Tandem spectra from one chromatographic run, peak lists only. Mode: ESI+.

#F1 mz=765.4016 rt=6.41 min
165.0873,13
165.1077,15
227.0176,12
250.8046,12
256.8186,13
315.1771,9
337.2110,11
389.2287,11
436.7452,11
511.4105,9
513.3724,12
545.2662,11
561.3870,10
566.1732,9
587.3452,10
589.2945,10
592.7050,11
621.0872,9
636.1337,10
638.0253,11
645.4439,32
646.4558,9
658.2224,16
663.4654,23
664.4622,34
665.4711,46
667.7170,13
685.4982,10
686.4935,10
686.5403,11
714.9497,15
744.4285,10
758.4930,9
762.4894,10
763.5327,10
765.4047,100

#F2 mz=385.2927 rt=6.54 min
90.0525,10
127.0790,8
133.0845,10
134.0195,11
172.8490,11
193.1303,10
198.0370,8
206.1557,7
225.2836,10
273.0530,6
279.9648,10
310.3045,14
311.3068,10
312.3163,12
324.3299,14
327.1858,11
327.2685,7
345.2267,7
345.7329,9
349.2310,6
350.1603,8
350.8079,10
357.2374,10
359.1486,8
367.2672,9
368.1440,9
369.1974,5
381.2729,7
381.8709,7
383.1072,8
385.2923,100

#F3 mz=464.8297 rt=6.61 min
81.0293,15
113.1291,13
117.0924,33
133.0859,20
142.8978,16
146.1118,19
169.0881,14
175.1387,14
177.1116,18
186.1255,22
204.1485,18
215.1222,17
231.0640,12
233.1841,15
244.1662,15
257.2489,12
273.1912,22
292.2201,16
304.9008,12
345.2357,28
346.2381,12
351.0465,14
366.1484,14
367.9231,15
371.2402,12
387.7908,12
389.3269,12
403.1921,20
407.3139,14
415.1667,12
423.3439,12
431.1260,13
447.3065,18
451.3619,22
463.3033,100

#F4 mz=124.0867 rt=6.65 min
82.0192,7
124.0884,100

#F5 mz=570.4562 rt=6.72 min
89.0575,6
127.1464,8
133.0853,24
147.8518,5
158.1256,6
175.0357,5
177.1122,26
183.2110,10
195.0470,5
195.1247,5
202.1030,5
203.1160,7
210.0473,5
216.9601,6
221.1398,14
239.1472,8
315.2760,5
316.9018,6
353.2251,5
371.2290,25
372.1755,5
372.2483,6
382.9753,5
440.9681,5
466.3873,5
505.0158,5
529.2762,5
537.3145,5
539.0023,5
551.4232,5
553.4305,23
553.5211,5
554.4366,10
555.4332,8
568.4461,5
570.4592,100

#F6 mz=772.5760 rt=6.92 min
88.9992,11
99.0792,11
115.0739,11
117.0921,10
157.1226,51
158.1254,10
168.0374,10
177.1193,9
211.1461,8
215.1668,16
222.1378,8
265.1646,8
331.2542,10
333.9878,9
349.2568,17
405.2219,14
427.2337,10
442.2958,8
443.1814,12
460.8949,9
463.1852,9
518.1935,10
530.1493,8
544.2245,9
548.8486,8
564.4615,8
573.3945,10
582.4264,8
600.3853,9
635.8673,8
705.3676,12
707.4899,10
750.0519,8
755.5630,12
769.2277,9
772.5763,100

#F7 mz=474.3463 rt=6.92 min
117.1109,75
135.1264,44
137.0581,83
157.0748,61
157.1146,65
168.0426,48
173.0738,61
175.1302,44
175.1801,14
204.1511,61
217.9359,78
249.1166,49
252.8706,60
283.1668,15
303.1084,36
312.1841,49
321.1442,44
321.2297,15
336.9880,75
348.2582,31
349.2643,32
351.2435,49
357.2109,33
358.9601,55
363.1718,49
377.0612,36
391.8643,32
415.2552,44
419.0637,24
425.8748,52
457.2278,46
459.2788,54
471.3150,38
472.3730,23
474.3461,100

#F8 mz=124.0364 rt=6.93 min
123.0895,14
124.0361,21
124.0641,19
124.0879,100

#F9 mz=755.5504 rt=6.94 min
95.0841,14
99.0796,47
101.0933,13
102.1000,12
115.0751,11
117.0895,11
118.0962,11
133.0846,15
157.0948,12
157.1214,100
158.1281,14
173.9957,12
175.1324,18
179.0693,10
215.1662,65
233.1714,19
256.9364,13
273.2037,13
275.2155,12
285.1542,12
291.2145,10
328.0999,13
349.2527,10
351.9409,10
381.1528,14
425.2232,18
429.2952,12
449.8957,12
495.2885,12
501.3190,12
535.3300,11
586.1702,12
595.4230,10
698.3727,12
723.8217,11
755.5544,14

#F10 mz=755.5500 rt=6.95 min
81.0695,7
99.0799,27
100.0896,7
101.0957,23
109.1018,7
115.0720,13
117.0912,17
133.0858,6
138.9427,7
144.0979,6
157.0251,7
157.1220,100
158.1238,26
159.1327,7
175.1305,15
175.1513,9
215.1622,54
231.1637,8
233.1748,11
273.2040,27
274.2094,13
291.2132,6
302.9287,8
310.0070,7
331.2560,6
349.2601,15
371.1519,6
396.8703,6
425.2161,10
571.4165,6
575.4961,6
581.4247,8
599.4363,8
752.5244,23
752.7334,6
755.5421,24

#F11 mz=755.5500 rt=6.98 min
97.0661,4
99.0811,30
100.0841,6
115.0750,17
117.0902,14
157.1221,100
158.1257,28
160.1385,7
175.1309,11
175.1569,7
177.1399,4
215.1633,50
215.2050,6
216.1674,9
217.1753,6
233.1751,20
234.1776,8
251.1817,4
273.2043,29
291.2172,5
331.2466,7
332.2490,4
349.2588,5
407.3023,5
425.1780,4
425.2177,4
483.3662,11
581.4262,4
755.5492,11

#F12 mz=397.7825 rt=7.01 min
81.0285,43
82.9580,43
99.0825,43
101.0921,40
115.0737,51
117.0928,37
125.0924,47
133.0845,31
157.1230,100
158.1305,27
177.1184,45
196.1245,39
206.1414,31
216.1671,28
232.1318,49
233.1779,43
242.9277,38
271.1479,44
273.0629,29
273.1976,33
337.1562,29
356.1825,27
370.7537,32
378.3369,45
379.3192,32
386.7891,45

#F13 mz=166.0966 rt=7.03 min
84.9597,9
120.0827,27
124.0871,78
125.0813,23
125.9878,43
150.0838,21
151.0156,20
151.0913,22
166.0949,100

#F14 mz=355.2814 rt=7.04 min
96.0928,19
113.0994,6
117.0507,21
127.0924,20
140.1168,19
158.9640,17
166.1130,10
167.0623,6
168.0376,18
176.8973,13
205.1238,10
213.1208,21
214.1290,22
217.0419,19
226.9606,21
231.2059,16
233.0109,10
239.1316,17
247.0659,14
255.1233,8
257.1786,15
287.9977,13
288.9160,8
295.2691,4
311.9034,21
313.3304,19
314.2988,11
322.3389,15
331.3007,16
332.3153,16
333.3032,10
341.2309,12
349.3054,10
353.2771,4
353.3443,18
355.2799,100

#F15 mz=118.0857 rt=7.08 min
77.4855,19
118.0859,100

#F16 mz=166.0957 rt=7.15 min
107.0455,19
107.0661,3
124.0856,28
125.0823,27
125.9900,18
135.0271,19
148.0886,16
149.0797,4
150.0668,13
151.0131,15
151.0424,12
166.0966,100

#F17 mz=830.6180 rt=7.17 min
99.0807,6
115.0731,8
116.0763,8
117.0937,8
157.1220,31
158.1229,6
161.0838,7
215.1656,7
233.1747,8
259.1395,6
261.1852,5
273.2061,6
292.9847,7
408.3049,7
464.5252,5
488.0371,5
497.2453,8
505.8552,6
547.2104,5
566.7023,5
571.7487,5
585.7894,8
649.0582,7
677.4857,6
695.3494,5
701.9435,5
805.0306,6
812.5666,6
814.5851,8
815.0447,6
815.3910,6
819.2385,7
819.2897,5
822.1599,6
826.4175,7
830.6163,100

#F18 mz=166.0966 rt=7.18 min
83.0611,17
103.0623,15
107.0598,13
120.0784,17
124.0362,20
124.0847,44
124.0995,17
125.0823,15
125.9877,14
150.0642,11
166.0992,100

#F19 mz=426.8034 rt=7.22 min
81.0295,59
81.0732,28
99.0441,29
99.0793,79
101.0543,29
115.0742,49
117.0894,24
122.1047,32
140.0746,27
149.0338,26
152.9986,27
157.1226,89
162.1405,28
166.1235,26
168.0404,29
177.1223,25
206.1384,100
215.1678,27
216.1616,52
233.1740,28
235.1635,53
290.1714,51
331.2484,28
350.2726,26
365.1945,24
389.2580,26
407.3063,31
418.2999,23
425.2852,25

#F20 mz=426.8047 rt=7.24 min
81.0325,23
97.0697,20
99.0803,71
101.0951,38
115.0766,68
117.0915,34
151.1086,18
157.1228,100
158.1290,20
158.9642,23
159.1396,25
175.1313,41
177.1185,28
189.0307,20
197.0956,25
204.1656,20
206.1382,75
215.1660,39
216.1642,25
233.1706,35
234.1809,26
254.2004,18
273.2044,27
273.2307,21
291.2185,23
296.2129,25
324.3287,19
325.0323,20
332.8812,18
349.2574,21
353.2288,20
371.2310,21
372.2445,21
410.3205,22

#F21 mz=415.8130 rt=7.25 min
76.0764,13
82.0318,10
99.0810,39
100.0854,11
115.0757,21
117.0908,66
157.1208,100
158.1206,13
175.1302,40
177.1249,17
195.1497,10
206.1446,17
214.0797,10
215.1653,32
233.1726,42
234.1839,12
237.1440,12
264.1754,14
274.2206,14
282.2080,16
291.2253,24
299.8644,13
313.1934,14
331.2468,11
367.2638,10
368.2664,10
375.1535,10
389.2760,15
390.2885,11
391.2906,14
399.0238,13
400.2836,10
411.2875,11
413.2653,12
413.3206,12
414.1548,10

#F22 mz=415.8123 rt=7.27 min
76.0763,20
81.0317,15
81.0731,20
97.0695,16
99.0801,38
101.0961,21
102.0718,21
115.0732,55
117.0911,94
133.0822,21
139.0692,18
144.1001,17
157.1218,86
158.1229,18
167.1342,22
175.1332,100
177.1229,19
187.0052,19
201.0697,15
206.1418,38
224.1690,19
233.1730,42
247.0002,18
253.1867,22
273.2136,54
282.7188,20
291.2147,15
295.1870,15
299.9087,17
309.2303,21
331.2180,23
331.2465,21
366.2849,17
371.2283,19
407.2920,31
413.3131,26

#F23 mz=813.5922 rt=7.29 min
76.1024,6
78.0254,5
81.0713,5
99.0808,47
100.0823,5
101.0975,9
115.0782,10
117.0913,28
133.0868,9
141.1281,5
157.0599,8
157.1213,100
158.1283,9
159.1412,8
160.1341,5
161.9302,6
164.8242,5
175.0908,5
175.1321,27
215.1653,40
216.1665,11
233.1752,19
251.1788,5
273.2052,30
274.2095,7
289.1931,6
291.2166,10
292.2209,6
332.2470,5
349.2513,5
349.3908,5
367.2623,6
389.2896,8
448.3348,5
465.3457,7
813.5978,16

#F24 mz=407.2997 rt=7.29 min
99.0821,28
100.0873,12
101.0951,16
103.0624,20
115.0741,40
117.0930,100
120.9802,22
137.0652,12
137.1094,31
157.1227,42
159.0091,8
171.1180,25
173.1131,15
174.1189,22
175.1342,15
176.1393,23
193.1441,23
204.9729,15
215.1862,11
233.1757,35
233.8857,8
252.1884,17
261.0729,21
280.1145,23
299.1829,23
312.2370,15
323.1853,12
346.7946,23
352.2615,17
360.2986,16
389.3106,18
390.2999,18
391.3571,12

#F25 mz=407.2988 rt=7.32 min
98.9768,29
99.0803,38
115.0751,27
117.0913,100
137.1142,36
157.1212,23
161.0184,22
175.1316,40
176.1315,20
177.1566,22
233.1757,25
249.1389,19
272.9678,25
276.8769,23
289.9478,20
290.9675,22
291.2219,23
293.2302,21
308.0468,22
367.2904,24
391.3412,12
405.1584,21
407.2979,30

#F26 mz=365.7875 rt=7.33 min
99.0776,16
108.0867,22
115.1105,60
116.1128,22
117.0926,48
118.1027,19
148.0549,18
157.1073,24
173.1534,100
173.8830,24
174.1481,18
175.1319,83
176.1393,15
190.0460,16
192.1923,23
193.0862,20
193.1553,12
215.1047,18
220.9575,23
226.9847,15
227.1285,12
231.1909,38
232.2046,17
233.1725,29
249.1922,18
250.2225,14
290.2287,19
310.1086,17
312.2266,15
327.8660,15
347.3170,16

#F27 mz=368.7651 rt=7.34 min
81.0317,73
89.8772,23
101.0958,24
115.1106,83
115.1381,30
117.0917,46
123.0399,30
173.1538,100
174.1604,25
185.1321,29
194.8803,19
214.1523,24
216.9249,24
231.1919,28
233.1749,23
286.9193,24
289.2384,33
289.2643,27
291.2387,20
311.2088,22
312.2231,19
325.3619,19
327.1608,21
331.2039,44
333.2221,19
351.1284,24
367.2408,25

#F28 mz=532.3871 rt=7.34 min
99.0796,52
99.0974,35
101.0942,28
108.0867,76
111.9271,34
115.0740,43
117.0926,100
137.1055,50
166.1291,46
173.1158,41
175.1321,96
176.1341,45
176.9158,24
177.1063,31
204.1513,75
233.1931,41
234.1260,24
234.1827,33
245.1388,33
250.0056,28
262.2026,40
277.1581,47
328.9142,26
335.9055,29
349.2646,28
352.9634,26
365.1030,32
367.2684,90
405.2823,26
415.9406,29
425.3080,39
429.3076,33
465.3487,34
489.8399,32
530.3445,26
530.3742,47

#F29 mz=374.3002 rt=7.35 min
81.0320,53
82.9489,47
112.0702,53
115.1127,100
116.1107,56
117.0892,51
117.9580,51
135.1034,49
159.0995,51
173.1533,82
174.1552,31
175.1341,41
193.0448,31
203.1165,52
231.0942,45
231.1939,56
249.1028,45
269.2658,35
289.1257,46
301.9021,33
310.2451,36
325.1504,41
329.1739,28
347.1729,35
355.0730,42
355.3779,73
359.3259,42
368.3120,31
371.2325,28
372.3762,53

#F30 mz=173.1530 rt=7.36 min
148.9755,100
155.0659,91

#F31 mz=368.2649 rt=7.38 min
81.0316,57
97.0990,26
114.9249,31
115.1112,53
117.0874,21
117.1218,22
118.0897,30
119.0942,21
135.1015,25
173.1555,100
174.1545,33
189.1455,26
191.1712,19
197.0593,34
231.1970,22
233.1757,25
234.2021,22
273.1649,28
305.2306,17
307.1298,22
309.2166,16
311.0089,26
311.1843,20
311.2088,21
317.2025,22
324.3265,20
327.2292,22
335.1336,25
348.2697,23

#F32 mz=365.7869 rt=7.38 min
102.0980,20
107.9648,14
115.1117,72
117.0905,18
136.1127,25
156.0576,20
169.0351,23
173.1535,100
174.1479,24
175.1292,20
185.1304,27
231.1952,33
232.1834,25
233.1659,44
238.8613,13
250.1062,20
252.1791,16
254.0514,20
288.2037,11
289.2327,14
291.2184,14
293.2302,39
299.1934,14
304.0128,16
305.2653,21
311.2228,14
349.2732,18
364.2186,22

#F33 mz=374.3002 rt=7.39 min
81.0276,47
115.1089,80
117.0917,40
135.0988,43
137.0839,48
147.0166,43
173.0583,53
173.1527,100
175.1304,45
176.1394,51
185.1317,52
191.1218,62
203.1128,88
214.1524,51
231.0822,53
231.1957,55
233.1689,45
233.2964,44
238.1338,63
243.1788,63
245.0921,40
251.2141,42
269.2626,40
297.2847,39
305.2445,54
313.2074,59
347.2758,40
350.2796,50
355.0655,54
355.2791,38
371.2364,44
371.7996,61
372.2367,38
372.3839,62

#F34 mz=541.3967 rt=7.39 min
89.0612,42
99.0776,52
101.0922,35
115.0549,50
115.0721,44
117.0883,100
133.0823,42
137.1048,52
157.1173,43
168.0402,41
175.1291,43
186.1230,37
203.0281,34
210.0847,44
215.1397,49
225.0302,50
233.1733,74
234.1706,56
244.1563,53
262.1953,42
266.2213,58
285.2718,43
329.1956,41
331.2112,35
363.1836,43
373.2384,41
424.2646,34
425.3135,41
429.2829,38
447.2917,44
448.2958,43
463.3184,38
498.5012,46
523.4156,38
524.4395,46
539.2883,42

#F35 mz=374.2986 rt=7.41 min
82.0281,52
96.0440,55
101.1001,76
115.0292,41
115.1137,74
117.0891,71
140.9580,62
173.0476,58
173.1130,57
173.1627,51
175.1328,100
185.1396,59
191.1216,39
213.8701,37
214.1580,71
231.2058,51
233.1702,58
244.1374,57
245.0950,53
259.0276,38
269.1546,38
283.1736,41
305.9426,38
309.2372,37
313.1734,37
313.1965,71
348.1841,41
372.0254,41
372.3782,42

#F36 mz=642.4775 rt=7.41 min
101.0621,15
115.1124,17
173.1496,12
186.1201,19
214.1172,10
215.1395,13
215.9625,18
216.9188,12
231.1998,16
239.1438,14
256.8056,12
269.1383,17
271.1674,14
299.1931,17
309.9158,14
313.1714,10
338.2738,11
347.1425,12
353.2619,16
354.2719,21
365.1368,20
375.1568,17
417.7341,18
428.2863,16
429.2784,15
448.3239,12
453.2324,22
470.2971,12
543.2419,12
545.2453,13
598.0885,16
599.4359,15
602.9453,19
634.5648,14
639.4867,15
642.4754,100

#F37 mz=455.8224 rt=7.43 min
81.0677,38
82.0749,34
117.0962,23
122.9759,23
124.0341,23
125.0301,34
132.9859,29
134.0908,23
144.0739,24
157.1196,51
157.1374,31
158.1216,56
175.1329,54
177.1173,59
206.1379,100
210.1767,27
235.1573,57
264.1751,35
311.2015,28
311.2576,25
319.0140,29
328.9067,25
392.9591,27
448.3366,23

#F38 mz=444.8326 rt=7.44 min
81.0283,36
82.9615,41
99.0801,95
101.0981,42
115.0741,32
117.0902,82
118.0950,48
157.1216,89
168.0375,40
175.1334,70
177.1130,50
177.1355,48
178.9947,31
204.1568,37
206.1414,42
215.1601,61
233.1770,89
236.0827,25
265.1582,38
273.2177,49
283.1702,43
285.9300,36
295.1870,40
297.2021,34
300.0052,32
329.1988,44
386.0074,27
411.0451,24
425.2024,42
425.3130,26
426.3098,34
443.1241,37
443.3273,100

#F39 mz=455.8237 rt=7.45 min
76.0729,32
81.0315,29
97.0735,17
99.0812,49
100.0833,18
101.0963,28
115.0760,25
117.0907,31
157.1224,100
175.1318,26
177.1147,19
193.1405,28
206.1385,28
214.1115,17
215.1649,44
216.1657,20
217.1971,16
235.1603,21
251.2012,19
254.1462,17
264.1817,20
273.1712,19
293.2070,19
293.7052,22
302.2128,17
333.2509,17
371.2458,23
430.3293,17
439.2119,16
445.2891,18
447.3180,19

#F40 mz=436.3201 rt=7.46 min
77.0365,14
80.9514,15
81.0695,20
99.0793,74
99.0993,14
115.0742,22
116.0720,14
117.0906,100
117.1058,17
118.0973,15
118.1029,17
134.9762,17
157.1220,32
158.1329,15
175.1312,55
175.1513,18
178.1182,15
197.2294,17
213.1265,15
215.1643,15
233.1769,35
233.2233,17
234.1806,15
239.0516,17
239.1482,17
248.9253,16
273.1975,20
292.2214,17
301.1425,20
309.2318,19
310.2274,18
314.1930,15
335.0387,15
379.9194,17
418.3438,19
421.3447,16

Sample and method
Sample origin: Homo sapiens
MS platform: maXis
Study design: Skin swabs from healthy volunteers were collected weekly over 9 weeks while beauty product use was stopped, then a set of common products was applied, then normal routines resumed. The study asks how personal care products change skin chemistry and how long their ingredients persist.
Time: week 4
Material: skin swab, Armpit
Treatment: common beauty products applied
Clinical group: healthy
Method: C18 positive ESI, maXis Q-TOF
Data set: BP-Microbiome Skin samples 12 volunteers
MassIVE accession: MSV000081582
